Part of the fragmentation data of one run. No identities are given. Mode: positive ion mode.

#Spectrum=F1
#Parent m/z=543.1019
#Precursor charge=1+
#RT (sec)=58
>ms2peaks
1) Mz:107.0868, ab:2
2) Mz:125.0961, ab:6
3) Mz:143.1084, ab:5
4) Mz:217.0779, ab:3
5) Mz:246.9941, ab:9
6) Mz:265.0049, ab:24
7) Mz:353.0722, ab:10
8) Mz:355.1074, ab:6
9) Mz:371.0176, ab:3
10) Mz:371.0830, ab:100
11) Mz:372.0865, ab:19
12) Mz:373.0810, ab:6
13) Mz:389.0936, ab:36
14) Mz:390.0970, ab:7
$$$$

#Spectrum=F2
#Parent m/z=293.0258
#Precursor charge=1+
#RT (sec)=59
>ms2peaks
1) Mz:84.0449, ab:2
2) Mz:136.0756, ab:6
3) Mz:165.0546, ab:3
4) Mz:182.0810, ab:4
5) Mz:246.9942, ab:33
6) Mz:247.1073, ab:3
7) Mz:247.9976, ab:3
8) Mz:265.0049, ab:100
9) Mz:266.0078, ab:10
10) Mz:267.0015, ab:5
11) Mz:270.0094, ab:4
12) Mz:270.9742, ab:6
13) Mz:283.0155, ab:9
14) Mz:288.0210, ab:6
$$$$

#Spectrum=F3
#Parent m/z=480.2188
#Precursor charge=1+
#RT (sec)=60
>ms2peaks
1) Mz:120.0821, ab:8
2) Mz:146.0610, ab:13
3) Mz:188.0704, ab:100
4) Mz:189.0751, ab:7
5) Mz:205.0970, ab:29
6) Mz:218.0842, ab:62
7) Mz:251.1021, ab:15
8) Mz:265.0081, ab:13
9) Mz:285.0752, ab:27
10) Mz:285.9877, ab:24
11) Mz:303.0888, ab:8
12) Mz:319.0114, ab:14
13) Mz:358.0432, ab:7
14) Mz:434.9899, ab:7
$$$$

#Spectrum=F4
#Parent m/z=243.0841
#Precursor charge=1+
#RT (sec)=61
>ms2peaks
1) Mz:86.0977, ab:10
2) Mz:95.0506, ab:10
3) Mz:123.0454, ab:10
4) Mz:137.0611, ab:9
5) Mz:140.0465, ab:21
6) Mz:155.0701, ab:38
7) Mz:165.0547, ab:13
8) Mz:181.0497, ab:24
9) Mz:199.0640, ab:78
10) Mz:207.0653, ab:11
11) Mz:217.0745, ab:100
12) Mz:227.0587, ab:21
13) Mz:235.0885, ab:10
14) Mz:243.0837, ab:92
$$$$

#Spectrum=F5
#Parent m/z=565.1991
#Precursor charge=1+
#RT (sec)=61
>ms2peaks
1) Mz:144.0808, ab:2
2) Mz:146.0599, ab:19
3) Mz:159.0916, ab:2
4) Mz:183.0996, ab:3
5) Mz:188.0705, ab:100
6) Mz:189.0739, ab:14
7) Mz:205.0970, ab:32
8) Mz:206.1004, ab:4
9) Mz:422.9851, ab:7
10) Mz:440.9958, ab:2
$$$$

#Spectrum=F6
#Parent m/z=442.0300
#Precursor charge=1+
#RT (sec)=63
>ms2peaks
1) Mz:188.0706, ab:9
2) Mz:246.9944, ab:35
3) Mz:248.0013, ab:4
4) Mz:264.9784, ab:5
5) Mz:265.0050, ab:100
6) Mz:266.0084, ab:12
7) Mz:267.0063, ab:7
8) Mz:283.0148, ab:6
9) Mz:321.0458, ab:15
10) Mz:339.0562, ab:9
11) Mz:401.0109, ab:4
12) Mz:419.0138, ab:22
13) Mz:420.0151, ab:6
14) Mz:421.0121, ab:6
$$$$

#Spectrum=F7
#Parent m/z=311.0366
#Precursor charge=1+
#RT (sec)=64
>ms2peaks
1) Mz:120.0809, ab:5
2) Mz:166.9999, ab:8
3) Mz:208.0266, ab:7
4) Mz:216.0540, ab:6
5) Mz:246.9945, ab:35
6) Mz:264.9777, ab:5
7) Mz:265.0051, ab:100
8) Mz:266.0083, ab:10
9) Mz:270.0101, ab:11
10) Mz:283.0154, ab:8
11) Mz:287.9872, ab:13
12) Mz:288.0256, ab:20
13) Mz:289.9574, ab:7
14) Mz:307.9632, ab:10
$$$$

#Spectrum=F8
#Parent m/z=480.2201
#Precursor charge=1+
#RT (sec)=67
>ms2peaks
1) Mz:86.0975, ab:3
2) Mz:146.0618, ab:14
3) Mz:188.0704, ab:100
4) Mz:189.0757, ab:9
5) Mz:205.0969, ab:40
6) Mz:206.1034, ab:4
7) Mz:218.0877, ab:3
8) Mz:238.1970, ab:3
9) Mz:265.0089, ab:6
10) Mz:285.0823, ab:3
11) Mz:369.0739, ab:3
12) Mz:387.0859, ab:3
13) Mz:389.6592, ab:3
14) Mz:437.8257, ab:3
$$$$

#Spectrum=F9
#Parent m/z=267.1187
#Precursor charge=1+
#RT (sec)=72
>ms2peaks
1) Mz:95.0502, ab:44
2) Mz:99.0453, ab:25
3) Mz:101.0607, ab:25
4) Mz:103.0399, ab:42
5) Mz:109.0660, ab:24
6) Mz:120.0820, ab:26
7) Mz:123.0818, ab:43
8) Mz:125.0608, ab:32
9) Mz:166.0884, ab:57
10) Mz:199.0295, ab:25
11) Mz:209.0803, ab:34
12) Mz:244.8878, ab:24
13) Mz:245.0113, ab:100
14) Mz:262.9674, ab:82
$$$$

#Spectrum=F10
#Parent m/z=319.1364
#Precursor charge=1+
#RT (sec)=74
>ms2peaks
1) Mz:86.0977, ab:5
2) Mz:116.0719, ab:5
3) Mz:139.0405, ab:1
4) Mz:159.0782, ab:2
5) Mz:188.0585, ab:2
6) Mz:198.0079, ab:1
7) Mz:239.1316, ab:1
8) Mz:250.1467, ab:12
9) Mz:259.1194, ab:10
10) Mz:261.1308, ab:13
11) Mz:265.0093, ab:4
12) Mz:300.1967, ab:2
13) Mz:303.1412, ab:10
14) Mz:319.1360, ab:100
$$$$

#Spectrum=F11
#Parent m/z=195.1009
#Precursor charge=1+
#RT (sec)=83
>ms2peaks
1) Mz:89.0601, ab:27
2) Mz:93.0701, ab:19
3) Mz:105.0702, ab:17
4) Mz:107.0494, ab:16
5) Mz:107.0858, ab:45
6) Mz:109.0650, ab:23
7) Mz:131.0871, ab:23
8) Mz:135.0457, ab:32
9) Mz:135.0804, ab:32
10) Mz:137.0596, ab:24
11) Mz:149.0959, ab:41
12) Mz:153.0928, ab:17
13) Mz:177.0907, ab:36
14) Mz:195.1037, ab:100
$$$$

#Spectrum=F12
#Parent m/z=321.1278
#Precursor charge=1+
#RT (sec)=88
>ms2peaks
1) Mz:86.0611, ab:9
2) Mz:86.0977, ab:7
3) Mz:87.0453, ab:9
4) Mz:95.0501, ab:7
5) Mz:99.0452, ab:16
6) Mz:120.0824, ab:19
7) Mz:139.0406, ab:7
8) Mz:185.0441, ab:7
9) Mz:223.1343, ab:6
10) Mz:241.1445, ab:7
11) Mz:250.1502, ab:22
12) Mz:280.1767, ab:27
13) Mz:303.1408, ab:100
14) Mz:304.1479, ab:8
$$$$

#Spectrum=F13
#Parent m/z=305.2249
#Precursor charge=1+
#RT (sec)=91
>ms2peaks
1) Mz:305.1569, ab:20
2) Mz:305.1919, ab:5
3) Mz:305.2249, ab:100
$$$$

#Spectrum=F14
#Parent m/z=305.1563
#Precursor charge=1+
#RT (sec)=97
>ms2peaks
1) Mz:149.1324, ab:1
2) Mz:305.1565, ab:100
$$$$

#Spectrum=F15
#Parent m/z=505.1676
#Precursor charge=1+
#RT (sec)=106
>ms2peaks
1) Mz:86.0978, ab:13
2) Mz:123.0454, ab:12
3) Mz:136.0771, ab:5
4) Mz:137.0597, ab:22
5) Mz:139.0391, ab:24
6) Mz:153.0563, ab:14
7) Mz:170.0589, ab:5
8) Mz:181.0517, ab:11
9) Mz:185.0805, ab:61
10) Mz:186.0862, ab:6
11) Mz:203.0524, ab:100
12) Mz:291.0896, ab:11
13) Mz:325.1031, ab:18
14) Mz:505.1662, ab:75
$$$$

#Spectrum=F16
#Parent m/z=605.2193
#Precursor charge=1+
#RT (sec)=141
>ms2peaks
1) Mz:86.0976, ab:1
2) Mz:189.0550, ab:1
3) Mz:249.1153, ab:1
4) Mz:397.1242, ab:2
5) Mz:398.1362, ab:1
6) Mz:443.1729, ab:1
7) Mz:445.1812, ab:2
8) Mz:590.1955, ab:1
9) Mz:605.2198, ab:100
$$$$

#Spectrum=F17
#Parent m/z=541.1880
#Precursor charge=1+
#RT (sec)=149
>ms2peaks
1) Mz:151.0752, ab:7
2) Mz:181.0493, ab:100
3) Mz:181.0878, ab:4
4) Mz:182.0527, ab:11
5) Mz:189.0906, ab:5
6) Mz:199.0598, ab:4
7) Mz:209.0804, ab:4
8) Mz:219.1012, ab:19
9) Mz:220.1047, ab:5
10) Mz:287.1270, ab:6
11) Mz:289.1065, ab:6
12) Mz:307.1167, ab:3
13) Mz:331.1532, ab:9
14) Mz:332.1566, ab:4
$$$$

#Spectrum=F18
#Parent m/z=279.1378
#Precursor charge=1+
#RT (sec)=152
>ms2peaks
1) Mz:99.0443, ab:5
2) Mz:109.0649, ab:5
3) Mz:199.0752, ab:7
4) Mz:211.0750, ab:22
5) Mz:219.0810, ab:6
6) Mz:223.0753, ab:11
7) Mz:225.0906, ab:21
8) Mz:233.0960, ab:6
9) Mz:237.0905, ab:35
10) Mz:238.0986, ab:8
11) Mz:251.1068, ab:6
12) Mz:261.1270, ab:34
13) Mz:262.1301, ab:8
14) Mz:279.1420, ab:100
$$$$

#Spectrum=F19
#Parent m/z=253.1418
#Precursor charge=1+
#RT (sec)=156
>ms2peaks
1) Mz:81.0704, ab:13
2) Mz:93.0702, ab:11
3) Mz:95.0495, ab:14
4) Mz:95.0859, ab:21
5) Mz:107.0858, ab:13
6) Mz:109.0650, ab:17
7) Mz:119.0856, ab:11
8) Mz:121.0649, ab:13
9) Mz:135.0805, ab:15
10) Mz:161.1324, ab:11
11) Mz:175.1116, ab:15
12) Mz:217.1219, ab:18
13) Mz:235.1366, ab:13
14) Mz:253.1407, ab:100
$$$$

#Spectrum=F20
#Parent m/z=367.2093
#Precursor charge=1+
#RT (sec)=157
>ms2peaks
1) Mz:89.0602, ab:4
2) Mz:99.0444, ab:5
3) Mz:101.0599, ab:4
4) Mz:109.0650, ab:4
5) Mz:111.0442, ab:4
6) Mz:120.0808, ab:4
7) Mz:121.1012, ab:4
8) Mz:137.0598, ab:5
9) Mz:185.0806, ab:4
10) Mz:203.0909, ab:5
11) Mz:309.1664, ab:4
12) Mz:349.2014, ab:7
13) Mz:351.2204, ab:6
14) Mz:367.2097, ab:100
$$$$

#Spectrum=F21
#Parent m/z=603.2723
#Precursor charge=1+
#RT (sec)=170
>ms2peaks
1) Mz:161.0959, ab:3
2) Mz:165.0906, ab:4
3) Mz:181.0491, ab:2
4) Mz:207.1011, ab:3
5) Mz:227.0583, ab:14
6) Mz:245.0693, ab:81
7) Mz:246.0726, ab:9
8) Mz:257.0704, ab:6
9) Mz:263.0798, ab:51
10) Mz:264.0830, ab:6
11) Mz:415.1633, ab:100
12) Mz:416.1679, ab:30
13) Mz:417.1707, ab:3
14) Mz:439.1737, ab:2
$$$$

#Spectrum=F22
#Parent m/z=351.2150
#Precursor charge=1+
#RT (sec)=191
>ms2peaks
1) Mz:81.0704, ab:6
2) Mz:93.0703, ab:9
3) Mz:95.0859, ab:8
4) Mz:99.0444, ab:11
5) Mz:107.0858, ab:8
6) Mz:109.0650, ab:8
7) Mz:121.1012, ab:7
8) Mz:123.0804, ab:6
9) Mz:125.0961, ab:9
10) Mz:147.1169, ab:6
11) Mz:149.0958, ab:6
12) Mz:277.2160, ab:8
13) Mz:333.2101, ab:6
14) Mz:351.2198, ab:100
$$$$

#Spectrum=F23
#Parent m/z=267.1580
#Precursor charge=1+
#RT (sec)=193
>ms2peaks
1) Mz:81.0704, ab:45
2) Mz:93.0703, ab:42
3) Mz:95.0859, ab:46
4) Mz:99.0443, ab:62
5) Mz:107.0858, ab:42
6) Mz:109.0651, ab:36
7) Mz:119.0856, ab:37
8) Mz:121.1012, ab:39
9) Mz:123.0805, ab:53
10) Mz:183.1013, ab:54
11) Mz:209.1166, ab:40
12) Mz:233.1532, ab:34
13) Mz:249.1479, ab:46
14) Mz:267.1573, ab:100
$$$$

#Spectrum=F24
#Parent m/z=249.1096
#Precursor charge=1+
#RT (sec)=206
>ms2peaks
1) Mz:85.0652, ab:84
2) Mz:93.0703, ab:84
3) Mz:99.0444, ab:100
4) Mz:107.0494, ab:92
5) Mz:107.0857, ab:96
6) Mz:109.0650, ab:76
7) Mz:123.0806, ab:76
8) Mz:131.0853, ab:79
9) Mz:133.1011, ab:89
10) Mz:135.0806, ab:76
11) Mz:145.1010, ab:84
12) Mz:149.0959, ab:73
13) Mz:173.0961, ab:84
14) Mz:191.1066, ab:74
$$$$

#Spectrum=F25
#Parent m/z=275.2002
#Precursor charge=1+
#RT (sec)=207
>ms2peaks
1) Mz:81.0704, ab:40
2) Mz:93.0704, ab:43
3) Mz:95.0860, ab:54
4) Mz:107.0858, ab:47
5) Mz:109.0650, ab:41
6) Mz:119.0869, ab:35
7) Mz:121.1012, ab:44
8) Mz:125.0961, ab:40
9) Mz:133.1012, ab:40
10) Mz:145.1014, ab:35
11) Mz:147.1167, ab:34
12) Mz:149.0960, ab:35
13) Mz:176.0467, ab:38
14) Mz:189.1273, ab:100
$$$$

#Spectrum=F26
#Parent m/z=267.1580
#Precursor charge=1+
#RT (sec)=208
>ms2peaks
1) Mz:81.0704, ab:60
2) Mz:93.0703, ab:75
3) Mz:95.0860, ab:84
4) Mz:97.0651, ab:66
5) Mz:99.0444, ab:99
6) Mz:107.0858, ab:90
7) Mz:109.0650, ab:66
8) Mz:111.0808, ab:59
9) Mz:121.1013, ab:79
10) Mz:123.0806, ab:72
11) Mz:181.1219, ab:63
12) Mz:209.1172, ab:69
13) Mz:249.1480, ab:73
14) Mz:267.1618, ab:100
$$$$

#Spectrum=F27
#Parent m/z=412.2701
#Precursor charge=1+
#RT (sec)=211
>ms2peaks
1) Mz:93.0702, ab:12
2) Mz:95.0858, ab:12
3) Mz:99.0443, ab:17
4) Mz:107.0858, ab:14
5) Mz:109.0651, ab:13
6) Mz:109.1013, ab:9
7) Mz:121.1012, ab:9
8) Mz:123.0804, ab:11
9) Mz:125.0961, ab:19
10) Mz:183.1017, ab:10
11) Mz:209.1169, ab:11
12) Mz:293.1738, ab:10
13) Mz:351.2164, ab:18
14) Mz:412.2671, ab:100
$$$$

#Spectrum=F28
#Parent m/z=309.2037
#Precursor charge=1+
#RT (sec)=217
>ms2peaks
1) Mz:93.0703, ab:51
2) Mz:95.0859, ab:55
3) Mz:99.0444, ab:100
4) Mz:107.0858, ab:58
5) Mz:109.0650, ab:49
6) Mz:109.1014, ab:53
7) Mz:119.0856, ab:45
8) Mz:121.1013, ab:59
9) Mz:123.0805, ab:65
10) Mz:125.0961, ab:55
11) Mz:133.0648, ab:45
12) Mz:137.0596, ab:62
13) Mz:163.1117, ab:52
14) Mz:291.1997, ab:66
$$$$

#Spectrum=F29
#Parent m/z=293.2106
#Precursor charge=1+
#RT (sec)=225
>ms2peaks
1) Mz:81.0704, ab:67
2) Mz:93.0703, ab:74
3) Mz:95.0859, ab:81
4) Mz:99.0444, ab:85
5) Mz:99.0808, ab:78
6) Mz:107.0857, ab:96
7) Mz:109.0650, ab:66
8) Mz:119.0856, ab:63
9) Mz:121.1012, ab:70
10) Mz:123.0804, ab:72
11) Mz:127.1119, ab:67
12) Mz:149.0959, ab:66
13) Mz:234.1822, ab:100
14) Mz:251.1063, ab:71
$$$$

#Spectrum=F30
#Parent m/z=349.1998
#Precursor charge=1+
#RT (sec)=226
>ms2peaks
1) Mz:95.0859, ab:5
2) Mz:99.0444, ab:8
3) Mz:107.0856, ab:6
4) Mz:109.0650, ab:5
5) Mz:123.0803, ab:5
6) Mz:125.0961, ab:8
7) Mz:149.0959, ab:5
8) Mz:167.1062, ab:5
9) Mz:175.0729, ab:7
10) Mz:183.1015, ab:4
11) Mz:209.1167, ab:5
12) Mz:315.1948, ab:4
13) Mz:333.2053, ab:7
14) Mz:349.1982, ab:100
$$$$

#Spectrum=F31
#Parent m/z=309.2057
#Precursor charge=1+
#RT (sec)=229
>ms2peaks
1) Mz:93.0703, ab:58
2) Mz:95.0859, ab:67
3) Mz:99.0444, ab:90
4) Mz:99.0808, ab:59
5) Mz:107.0858, ab:81
6) Mz:109.1014, ab:82
7) Mz:123.0805, ab:82
8) Mz:125.0962, ab:92
9) Mz:127.1117, ab:76
10) Mz:149.0960, ab:65
11) Mz:205.1220, ab:57
12) Mz:273.1846, ab:58
13) Mz:291.1947, ab:100
14) Mz:309.2089, ab:91
$$$$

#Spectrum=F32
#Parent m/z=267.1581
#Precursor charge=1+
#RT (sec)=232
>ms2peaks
1) Mz:81.0704, ab:15
2) Mz:93.0703, ab:17
3) Mz:95.0859, ab:18
4) Mz:99.0444, ab:15
5) Mz:107.0857, ab:18
6) Mz:109.1014, ab:11
7) Mz:121.1012, ab:15
8) Mz:123.0805, ab:15
9) Mz:125.0961, ab:12
10) Mz:133.1010, ab:11
11) Mz:209.1167, ab:16
12) Mz:231.1372, ab:12
13) Mz:249.1478, ab:13
14) Mz:267.1564, ab:100
$$$$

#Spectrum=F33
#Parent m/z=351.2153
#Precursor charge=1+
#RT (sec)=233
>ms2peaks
1) Mz:81.0704, ab:10
2) Mz:93.0702, ab:12
3) Mz:95.0858, ab:12
4) Mz:99.0443, ab:15
5) Mz:107.0858, ab:12
6) Mz:109.0652, ab:12
7) Mz:111.0806, ab:11
8) Mz:121.1012, ab:9
9) Mz:123.0805, ab:11
10) Mz:125.0962, ab:13
11) Mz:133.1013, ab:11
12) Mz:149.0960, ab:9
13) Mz:333.2106, ab:10
14) Mz:351.2144, ab:100
$$$$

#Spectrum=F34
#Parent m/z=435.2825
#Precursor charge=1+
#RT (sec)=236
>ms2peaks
1) Mz:93.0704, ab:5
2) Mz:95.0859, ab:5
3) Mz:99.0444, ab:6
4) Mz:107.0858, ab:5
5) Mz:109.0650, ab:5
6) Mz:121.0650, ab:5
7) Mz:125.0961, ab:5
8) Mz:149.0598, ab:5
9) Mz:167.0703, ab:8
10) Mz:177.0542, ab:5
11) Mz:181.0493, ab:6
12) Mz:209.0802, ab:7
13) Mz:377.2303, ab:7
14) Mz:435.2769, ab:100
$$$$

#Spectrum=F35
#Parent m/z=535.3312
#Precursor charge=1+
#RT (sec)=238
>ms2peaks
1) Mz:89.0602, ab:5
2) Mz:95.0860, ab:5
3) Mz:99.0446, ab:4
4) Mz:107.0856, ab:5
5) Mz:109.0651, ab:5
6) Mz:109.1016, ab:4
7) Mz:125.0961, ab:7
8) Mz:137.0598, ab:6
9) Mz:251.1256, ab:4
10) Mz:309.1664, ab:8
11) Mz:379.2093, ab:5
12) Mz:419.2402, ab:7
13) Mz:517.3212, ab:4
14) Mz:535.3278, ab:100
$$$$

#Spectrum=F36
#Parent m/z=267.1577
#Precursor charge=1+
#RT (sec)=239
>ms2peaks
1) Mz:81.0705, ab:21
2) Mz:85.0653, ab:22
3) Mz:93.0703, ab:24
4) Mz:95.0859, ab:26
5) Mz:99.0445, ab:33
6) Mz:107.0858, ab:30
7) Mz:109.0286, ab:25
8) Mz:109.0650, ab:19
9) Mz:121.1014, ab:27
10) Mz:123.0804, ab:21
11) Mz:209.1174, ab:32
12) Mz:231.1376, ab:26
13) Mz:249.1475, ab:28
14) Mz:267.1565, ab:100
$$$$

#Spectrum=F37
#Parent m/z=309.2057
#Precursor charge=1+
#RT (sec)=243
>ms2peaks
1) Mz:81.0704, ab:79
2) Mz:93.0703, ab:71
3) Mz:95.0859, ab:94
4) Mz:99.0443, ab:80
5) Mz:99.0807, ab:62
6) Mz:107.0858, ab:73
7) Mz:109.1015, ab:68
8) Mz:119.0855, ab:56
9) Mz:121.1012, ab:57
10) Mz:123.0805, ab:72
11) Mz:125.0962, ab:83
12) Mz:133.1011, ab:57
13) Mz:291.1999, ab:100
14) Mz:309.2089, ab:67
$$$$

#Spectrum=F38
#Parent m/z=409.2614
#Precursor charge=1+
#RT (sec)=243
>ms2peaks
1) Mz:81.0703, ab:33
2) Mz:93.0703, ab:33
3) Mz:95.0858, ab:46
4) Mz:99.0443, ab:47
5) Mz:101.0600, ab:42
6) Mz:107.0858, ab:54
7) Mz:109.0649, ab:36
8) Mz:109.1015, ab:35
9) Mz:123.0806, ab:39
10) Mz:125.0961, ab:58
11) Mz:127.1118, ab:36
12) Mz:133.1012, ab:33
13) Mz:184.0731, ab:37
14) Mz:409.2612, ab:100
$$$$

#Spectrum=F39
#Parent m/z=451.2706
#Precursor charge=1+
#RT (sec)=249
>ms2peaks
1) Mz:81.0703, ab:14
2) Mz:93.0703, ab:15
3) Mz:95.0858, ab:14
4) Mz:99.0443, ab:15
5) Mz:107.0859, ab:16
6) Mz:109.0651, ab:13
7) Mz:109.1013, ab:12
8) Mz:123.0805, ab:16
9) Mz:125.0961, ab:22
10) Mz:137.0594, ab:12
11) Mz:227.1265, ab:15
12) Mz:351.2130, ab:17
13) Mz:433.2566, ab:11
14) Mz:451.2718, ab:100
$$$$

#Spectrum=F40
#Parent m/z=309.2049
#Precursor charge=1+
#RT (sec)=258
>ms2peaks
1) Mz:81.0704, ab:56
2) Mz:93.0703, ab:63
3) Mz:95.0858, ab:67
4) Mz:99.0444, ab:100
5) Mz:107.0858, ab:70
6) Mz:109.0650, ab:55
7) Mz:119.0856, ab:51
8) Mz:121.1012, ab:58
9) Mz:123.0804, ab:59
10) Mz:125.0960, ab:57
11) Mz:133.1012, ab:50
12) Mz:193.1224, ab:61
13) Mz:291.1945, ab:86
14) Mz:309.2087, ab:75
$$$$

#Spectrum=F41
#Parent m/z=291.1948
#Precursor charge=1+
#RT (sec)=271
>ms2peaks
1) Mz:81.0704, ab:72
2) Mz:93.0703, ab:95
3) Mz:95.0859, ab:80
4) Mz:107.0859, ab:99
5) Mz:109.1012, ab:61
6) Mz:121.1012, ab:71
7) Mz:123.0806, ab:71
8) Mz:135.0805, ab:78
9) Mz:147.1167, ab:58
10) Mz:149.0960, ab:66
11) Mz:151.1119, ab:59
12) Mz:163.1118, ab:59
13) Mz:273.1844, ab:76
14) Mz:275.2044, ab:100
$$$$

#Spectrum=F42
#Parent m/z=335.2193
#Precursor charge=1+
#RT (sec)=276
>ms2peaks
1) Mz:81.0704, ab:82
2) Mz:85.0653, ab:58
3) Mz:93.0702, ab:87
4) Mz:95.0858, ab:92
5) Mz:107.0857, ab:88
6) Mz:109.1013, ab:69
7) Mz:119.0858, ab:59
8) Mz:121.1013, ab:72
9) Mz:123.0805, ab:74
10) Mz:125.0961, ab:100
11) Mz:133.1009, ab:60
12) Mz:147.1185, ab:50
13) Mz:151.1120, ab:60
14) Mz:317.2154, ab:58
$$$$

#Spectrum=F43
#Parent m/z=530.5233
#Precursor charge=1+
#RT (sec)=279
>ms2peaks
1) Mz:81.0703, ab:3
2) Mz:95.0859, ab:4
3) Mz:97.1016, ab:3
4) Mz:99.0445, ab:4
5) Mz:107.0858, ab:3
6) Mz:109.1014, ab:4
7) Mz:125.0961, ab:5
8) Mz:189.1143, ab:3
9) Mz:227.1271, ab:5
10) Mz:230.2477, ab:4
11) Mz:240.2317, ab:100
12) Mz:241.2352, ab:19
13) Mz:301.2844, ab:48
14) Mz:302.2880, ab:9
$$$$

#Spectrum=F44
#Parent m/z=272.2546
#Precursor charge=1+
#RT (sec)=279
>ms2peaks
1) Mz:83.0860, ab:2
2) Mz:100.0760, ab:3
3) Mz:211.2053, ab:5
4) Mz:212.2366, ab:3
5) Mz:230.2475, ab:100
6) Mz:231.2509, ab:38
7) Mz:232.2538, ab:5
8) Mz:240.2317, ab:6
9) Mz:254.2473, ab:10
10) Mz:255.2508, ab:3
$$$$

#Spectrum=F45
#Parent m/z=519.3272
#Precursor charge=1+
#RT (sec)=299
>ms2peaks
1) Mz:81.0704, ab:17
2) Mz:93.0704, ab:17
3) Mz:95.0496, ab:14
4) Mz:95.0860, ab:19
5) Mz:107.0857, ab:24
6) Mz:109.0651, ab:13
7) Mz:109.1014, ab:22
8) Mz:111.0805, ab:11
9) Mz:121.1013, ab:13
10) Mz:123.0803, ab:14
11) Mz:125.0961, ab:20
12) Mz:147.1167, ab:11
13) Mz:149.0958, ab:12
14) Mz:519.3322, ab:100
$$$$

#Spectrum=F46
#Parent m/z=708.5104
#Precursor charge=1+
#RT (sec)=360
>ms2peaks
1) Mz:327.0772, ab:10
2) Mz:383.1400, ab:29
3) Mz:384.1435, ab:9
4) Mz:439.2028, ab:57
5) Mz:440.2062, ab:22
6) Mz:495.2652, ab:100
7) Mz:496.2685, ab:45
8) Mz:497.2716, ab:7
9) Mz:551.3276, ab:48
10) Mz:552.3311, ab:25
11) Mz:607.3904, ab:47
12) Mz:608.3936, ab:29
13) Mz:663.4526, ab:40
14) Mz:664.4561, ab:27
$$$$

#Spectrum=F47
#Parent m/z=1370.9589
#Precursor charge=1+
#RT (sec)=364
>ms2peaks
1) Mz:383.1401, ab:15
2) Mz:439.2028, ab:44
3) Mz:440.2055, ab:12
4) Mz:495.2651, ab:100
5) Mz:496.2686, ab:27
6) Mz:551.3277, ab:56
7) Mz:552.3315, ab:18
8) Mz:607.3904, ab:58
9) Mz:608.3931, ab:21
10) Mz:663.4528, ab:96
11) Mz:664.4561, ab:41
12) Mz:665.4595, ab:4
13) Mz:708.5107, ab:11
14) Mz:709.5139, ab:5
$$$$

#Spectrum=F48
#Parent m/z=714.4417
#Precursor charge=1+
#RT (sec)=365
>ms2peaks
1) Mz:89.0602, ab:6
2) Mz:133.0874, ab:3
3) Mz:589.4279, ab:100
4) Mz:590.4312, ab:42
5) Mz:591.4340, ab:4
6) Mz:633.4539, ab:16
7) Mz:634.4575, ab:12
8) Mz:635.4595, ab:3
$$$$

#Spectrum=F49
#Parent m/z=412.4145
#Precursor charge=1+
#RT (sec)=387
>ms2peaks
1) Mz:83.0861, ab:100
2) Mz:85.0774, ab:15
3) Mz:85.1022, ab:16
4) Mz:91.0556, ab:70
5) Mz:97.1022, ab:21
6) Mz:98.0977, ab:15
7) Mz:129.1289, ab:75
8) Mz:142.1238, ab:44
9) Mz:280.3033, ab:44
10) Mz:312.3308, ab:68
11) Mz:313.3347, ab:21
12) Mz:320.2626, ab:43
13) Mz:394.4121, ab:90
14) Mz:395.4007, ab:59
$$$$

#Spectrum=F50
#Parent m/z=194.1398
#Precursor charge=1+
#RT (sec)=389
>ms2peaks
1) Mz:83.0608, ab:42
2) Mz:85.0765, ab:43
3) Mz:97.0763, ab:39
4) Mz:109.0764, ab:44
5) Mz:110.0715, ab:79
6) Mz:111.0919, ab:90
7) Mz:112.0872, ab:100
8) Mz:136.0868, ab:99
9) Mz:149.0820, ab:50
10) Mz:151.0994, ab:45
11) Mz:152.1199, ab:39
12) Mz:153.1132, ab:56
13) Mz:177.1131, ab:76
14) Mz:194.1426, ab:89
$$$$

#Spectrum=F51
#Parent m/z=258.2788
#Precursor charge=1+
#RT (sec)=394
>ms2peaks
1) Mz:109.0772, ab:9
2) Mz:110.0727, ab:12
3) Mz:112.0882, ab:11
4) Mz:134.0726, ab:5
5) Mz:135.0677, ab:6
6) Mz:136.0882, ab:9
7) Mz:151.0993, ab:10
8) Mz:175.0988, ab:6
9) Mz:176.0946, ab:10
10) Mz:177.1151, ab:5
11) Mz:216.1251, ab:7
12) Mz:217.1235, ab:15
13) Mz:240.2705, ab:5
14) Mz:258.2787, ab:100
$$$$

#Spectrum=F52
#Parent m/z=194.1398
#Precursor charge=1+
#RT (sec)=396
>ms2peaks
1) Mz:83.0610, ab:34
2) Mz:85.0765, ab:47
3) Mz:97.0766, ab:39
4) Mz:109.0762, ab:42
5) Mz:110.0716, ab:72
6) Mz:111.0919, ab:83
7) Mz:112.0872, ab:100
8) Mz:136.0868, ab:93
9) Mz:149.0841, ab:48
10) Mz:151.0975, ab:36
11) Mz:152.1204, ab:30
12) Mz:153.1152, ab:62
13) Mz:177.1133, ab:71
14) Mz:194.1427, ab:93
$$$$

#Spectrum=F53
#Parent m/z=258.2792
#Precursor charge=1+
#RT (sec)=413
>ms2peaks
1) Mz:109.0769, ab:4
2) Mz:110.0728, ab:13
3) Mz:112.0881, ab:5
4) Mz:134.0728, ab:11
5) Mz:135.0682, ab:5
6) Mz:136.0890, ab:10
7) Mz:149.0838, ab:9
8) Mz:151.0991, ab:4
9) Mz:175.1003, ab:11
10) Mz:177.1148, ab:8
11) Mz:190.1112, ab:5
12) Mz:216.1266, ab:6
13) Mz:217.1219, ab:8
14) Mz:258.2788, ab:100
$$$$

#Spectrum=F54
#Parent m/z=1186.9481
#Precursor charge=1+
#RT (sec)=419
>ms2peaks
1) Mz:85.1025, ab:6
2) Mz:89.0602, ab:11
3) Mz:97.1024, ab:3
4) Mz:117.0925, ab:4
5) Mz:133.0874, ab:3
6) Mz:177.1141, ab:3
7) Mz:283.2192, ab:3
8) Mz:283.2628, ab:100
9) Mz:284.2664, ab:19
10) Mz:311.2997, ab:4
$$$$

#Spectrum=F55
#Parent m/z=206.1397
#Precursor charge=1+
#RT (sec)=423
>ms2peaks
1) Mz:95.0608, ab:38
2) Mz:110.0717, ab:43
3) Mz:112.0872, ab:44
4) Mz:115.9643, ab:38
5) Mz:122.0715, ab:36
6) Mz:124.0872, ab:64
7) Mz:137.0821, ab:100
8) Mz:148.0867, ab:57
9) Mz:163.0975, ab:46
10) Mz:164.0953, ab:59
11) Mz:165.1133, ab:87
12) Mz:179.0926, ab:43
13) Mz:189.1132, ab:38
14) Mz:206.1432, ab:79
$$$$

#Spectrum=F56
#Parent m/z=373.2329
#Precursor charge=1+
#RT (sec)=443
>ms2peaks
1) Mz:80.9489, ab:3
2) Mz:90.9771, ab:58
3) Mz:127.8339, ab:3
4) Mz:167.8265, ab:3
5) Mz:327.1929, ab:6
6) Mz:327.2266, ab:100
7) Mz:328.2301, ab:22
8) Mz:373.2377, ab:24
$$$$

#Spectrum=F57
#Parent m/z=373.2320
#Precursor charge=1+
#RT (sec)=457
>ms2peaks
1) Mz:90.9771, ab:64
2) Mz:191.7796, ab:3
3) Mz:230.7362, ab:3
4) Mz:327.1923, ab:6
5) Mz:327.2266, ab:100
6) Mz:328.2288, ab:24
$$$$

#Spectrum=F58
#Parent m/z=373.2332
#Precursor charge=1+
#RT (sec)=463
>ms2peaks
1) Mz:80.9488, ab:5
2) Mz:90.9771, ab:62
3) Mz:122.1241, ab:2
4) Mz:233.9183, ab:2
5) Mz:260.9745, ab:3
6) Mz:309.2683, ab:3
7) Mz:315.1962, ab:4
8) Mz:327.1920, ab:7
9) Mz:327.2263, ab:100
10) Mz:328.2310, ab:19
11) Mz:331.7639, ab:2
12) Mz:373.2344, ab:24
$$$$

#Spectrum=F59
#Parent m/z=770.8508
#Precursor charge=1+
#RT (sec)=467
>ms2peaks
1) Mz:80.9491, ab:2
2) Mz:90.9780, ab:35
3) Mz:158.9639, ab:48
4) Mz:216.9260, ab:2
5) Mz:226.9511, ab:100
6) Mz:227.9544, ab:4
7) Mz:294.9440, ab:6
8) Mz:362.9258, ab:22
9) Mz:430.9128, ab:13
$$$$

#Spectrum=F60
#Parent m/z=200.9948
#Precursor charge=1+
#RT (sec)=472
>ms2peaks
1) Mz:111.9686, ab:21
2) Mz:115.9795, ab:34
3) Mz:116.9746, ab:19
4) Mz:128.9508, ab:33
5) Mz:131.9743, ab:100
6) Mz:132.9692, ab:47
7) Mz:146.9612, ab:26
8) Mz:149.9847, ab:45
9) Mz:150.9818, ab:20
10) Mz:155.9745, ab:22
11) Mz:159.9691, ab:38
12) Mz:177.9563, ab:15
13) Mz:177.9794, ab:32
14) Mz:178.9773, ab:19
$$$$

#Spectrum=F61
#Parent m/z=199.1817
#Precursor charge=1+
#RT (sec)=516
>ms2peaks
1) Mz:88.9697, ab:18
2) Mz:95.0503, ab:16
3) Mz:100.0761, ab:37
4) Mz:125.9626, ab:17
5) Mz:128.9508, ab:100
6) Mz:135.9452, ab:42
7) Mz:140.0466, ab:40
8) Mz:146.9612, ab:86
9) Mz:153.9580, ab:25
10) Mz:155.9745, ab:34
11) Mz:158.9611, ab:39
12) Mz:177.9559, ab:35
13) Mz:194.9432, ab:47
14) Mz:199.1806, ab:42
$$$$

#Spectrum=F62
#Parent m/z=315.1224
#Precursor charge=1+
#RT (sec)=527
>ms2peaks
1) Mz:105.0350, ab:20
2) Mz:149.0596, ab:100
3) Mz:150.0630, ab:13
$$$$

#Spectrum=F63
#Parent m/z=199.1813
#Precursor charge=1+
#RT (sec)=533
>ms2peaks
1) Mz:88.9698, ab:14
2) Mz:95.0504, ab:13
3) Mz:100.0761, ab:35
4) Mz:128.9507, ab:100
5) Mz:135.9453, ab:35
6) Mz:140.0471, ab:37
7) Mz:146.9613, ab:61
8) Mz:153.9578, ab:19
9) Mz:155.9745, ab:22
10) Mz:158.9612, ab:36
11) Mz:176.9844, ab:18
12) Mz:177.9566, ab:24
13) Mz:194.9462, ab:37
14) Mz:199.1807, ab:38
$$$$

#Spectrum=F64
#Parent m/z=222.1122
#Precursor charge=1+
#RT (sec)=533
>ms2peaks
1) Mz:113.9652, ab:20
2) Mz:119.0494, ab:40
3) Mz:135.0454, ab:14
4) Mz:137.9661, ab:20
5) Mz:155.9745, ab:95
6) Mz:156.9825, ab:40
7) Mz:159.9708, ab:19
8) Mz:163.0414, ab:20
9) Mz:174.9954, ab:21
10) Mz:177.9563, ab:67
11) Mz:178.1228, ab:38
12) Mz:182.9621, ab:13
13) Mz:200.9721, ab:100
14) Mz:222.1159, ab:91
$$$$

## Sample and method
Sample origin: Homo sapiens
Mass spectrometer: Q Exactive
Preparation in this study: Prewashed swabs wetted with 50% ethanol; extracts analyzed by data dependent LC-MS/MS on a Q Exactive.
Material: skin and surface swab
Extract: 50% ethanol swab
Title: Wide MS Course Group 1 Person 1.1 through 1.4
